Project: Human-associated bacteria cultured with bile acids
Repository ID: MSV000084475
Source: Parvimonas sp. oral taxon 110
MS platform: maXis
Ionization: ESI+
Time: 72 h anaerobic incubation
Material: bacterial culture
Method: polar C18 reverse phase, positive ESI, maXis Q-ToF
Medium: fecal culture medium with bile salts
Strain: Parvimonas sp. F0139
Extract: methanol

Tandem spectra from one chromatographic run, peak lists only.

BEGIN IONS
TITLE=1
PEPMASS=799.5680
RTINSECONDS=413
86.0955 9
124.9997 11
128.9544 6
184.0734 100
187.0423 6
196.1391 6
253.8770 6
264.2715 12
320.8657 7
344.7697 6
355.2611 65
356.2626 16
373.2790 13
795.3536 6
END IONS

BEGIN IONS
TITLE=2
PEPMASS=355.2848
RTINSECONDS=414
90.9755 13
109.1001 11
135.1192 15
149.0628 11
215.1775 12
216.9227 12
245.1973 11
260.8619 13
262.1932 12
281.1061 11
284.9477 10
310.1185 11
311.1814 14
355.2809 100
END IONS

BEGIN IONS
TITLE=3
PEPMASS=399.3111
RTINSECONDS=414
81.0689 14
101.0601 9
105.0700 10
140.1465 11
163.0724 11
167.9973 12
169.0157 13
189.0577 9
259.1687 10
267.2723 13
298.2807 21
311.2878 9
397.3316 10
399.3084 100
END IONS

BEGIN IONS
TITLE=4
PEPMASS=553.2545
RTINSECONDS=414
128.9511 4
211.1131 3
234.0324 5
283.2690 7
295.1559 5
311.3036 8
313.2692 4
419.1901 10
420.1951 4
516.3641 4
538.6629 4
550.6286 23
551.6254 12
553.2595 100
END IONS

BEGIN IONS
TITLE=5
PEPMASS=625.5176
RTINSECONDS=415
311.3021 3
331.9540 2
393.9720 6
415.9752 3
455.9840 3
475.9904 3
477.9895 6
540.0059 15
541.0090 3
558.0157 5
559.0181 2
622.0290 100
623.0314 27
623.2229 3
END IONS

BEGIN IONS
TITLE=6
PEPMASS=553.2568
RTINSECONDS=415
111.0460 4
123.0412 4
136.9922 5
224.9923 5
247.0927 4
257.1519 5
419.1849 14
423.3261 4
425.2030 6
451.2619 5
456.1575 6
550.6324 56
551.6300 15
553.2574 100
END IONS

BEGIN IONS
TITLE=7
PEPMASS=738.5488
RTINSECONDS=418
80.9459 5
184.0728 6
185.0693 2
226.9460 3
252.1268 3
351.8887 3
399.2668 3
484.3110 3
673.4974 4
681.6583 3
735.4638 3
735.5357 6
736.4822 3
738.5497 100
END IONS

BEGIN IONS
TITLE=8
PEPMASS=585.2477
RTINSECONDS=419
117.0671 9
119.9581 10
145.0989 11
165.0662 11
179.9968 10
326.2123 10
367.1989 10
370.3312 9
558.0240 9
567.2300 22
569.4839 11
583.1020 10
583.3781 9
585.2459 100
END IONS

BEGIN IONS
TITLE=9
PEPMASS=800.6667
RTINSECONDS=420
124.9990 5
184.0729 100
185.0785 8
226.9546 7
247.2433 6
252.2674 7
264.2700 42
265.2703 10
282.2721 10
602.5876 13
620.6081 14
621.6131 9
624.6548 5
739.5551 7
END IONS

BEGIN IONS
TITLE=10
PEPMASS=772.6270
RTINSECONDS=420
158.9607 10
173.1155 9
184.0737 72
226.9539 27
233.1478 9
238.9788 11
252.2693 19
264.2712 100
265.2675 23
283.2817 11
478.1637 8
574.5630 21
577.5673 10
592.5729 22
END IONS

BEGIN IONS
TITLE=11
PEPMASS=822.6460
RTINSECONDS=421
174.9952 8
184.0727 71
185.0756 15
210.0334 11
216.9175 15
226.9507 10
235.1334 8
264.2724 32
439.8350 9
578.5181 11
643.5795 13
818.6782 10
819.5390 10
822.6442 100
END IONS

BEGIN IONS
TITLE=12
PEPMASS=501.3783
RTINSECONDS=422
90.9783 12
96.0469 4
101.0641 4
158.9649 26
174.0744 4
184.8888 17
202.9057 4
208.8581 4
226.9512 17
284.1546 4
373.3151 5
403.1694 3
443.3340 3
501.3751 100
END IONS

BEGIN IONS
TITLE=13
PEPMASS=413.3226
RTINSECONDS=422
107.9664 4
123.1193 4
131.0631 3
140.0646 3
183.0233 5
184.0710 3
184.8872 3
216.9195 3
222.1164 3
296.2511 3
299.2768 6
311.3003 3
375.1861 4
413.3210 100
END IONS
